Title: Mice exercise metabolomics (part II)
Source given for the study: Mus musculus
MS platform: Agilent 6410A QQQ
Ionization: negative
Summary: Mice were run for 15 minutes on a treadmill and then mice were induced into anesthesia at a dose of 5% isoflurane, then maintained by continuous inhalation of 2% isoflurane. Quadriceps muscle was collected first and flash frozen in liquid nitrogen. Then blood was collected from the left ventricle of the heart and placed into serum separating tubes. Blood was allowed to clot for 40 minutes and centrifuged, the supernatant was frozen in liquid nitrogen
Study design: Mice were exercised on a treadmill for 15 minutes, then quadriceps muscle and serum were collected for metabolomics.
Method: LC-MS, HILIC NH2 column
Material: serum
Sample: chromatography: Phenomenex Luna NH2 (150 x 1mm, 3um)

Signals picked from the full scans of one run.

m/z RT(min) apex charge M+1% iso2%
274.058 15.96 1.2e3 - - -
221.845 15.96 1.1e3 - - -
259.821 15.96 1.1e3 - - -
447.274 15.96 7.6e2 - - -
128.037 15.96 7.6e2 - - -
205.074 15.98 1.7e3 - - -
225.073 15.98 1.5e3 - - -
250.985 15.98 1.3e3 - - -
251.064 15.98 1.1e3 - - -
219.088 15.98 9.4e2 - - -
195.907 15.98 9.2e2 - - -
159.852 16.00 1.6e3 - - -
285.105 16.00 1.5e3 - - -
203.095 16.00 1.2e3 - - -
449.292 16.00 1.0e3 - - -
290.912 16.00 9.9e2 - - -
115.080 16.00 9.2e2 - - -
219.093 16.00 8.6e2 - - -
489.284 16.01 1.7e3 - - -
171.143 16.01 1.6e3 - - -
325.169 16.01 1.3e3 - - -
211.935 16.01 1.1e3 - - -
143.110 16.01 1.1e3 - - -
293.891 16.01 8.4e2 - - -
116.032 16.01 7.7e2 - - -
211.060 16.03 2.0e3 - - -
161.049 16.03 1.5e3 - - -
201.115 16.03 1.1e3 - - -
219.855 16.05 1.8e3 - - -
366.896 16.05 1.5e3 - - -
174.962 16.05 1.4e3 - - -
221.849 16.05 1.2e3 - - -
191.064 16.05 1.0e3 - - -
274.886 16.05 8.5e2 - - -
396.871 16.06 1.1e3 - - -
159.072 16.06 9.9e2 - - -
417.079 16.06 8.4e2 - - -
132.879 16.08 8.7e2 - - -
297.835 16.11 1.9e3 - - -
193.060 16.11 1.2e3 - - -
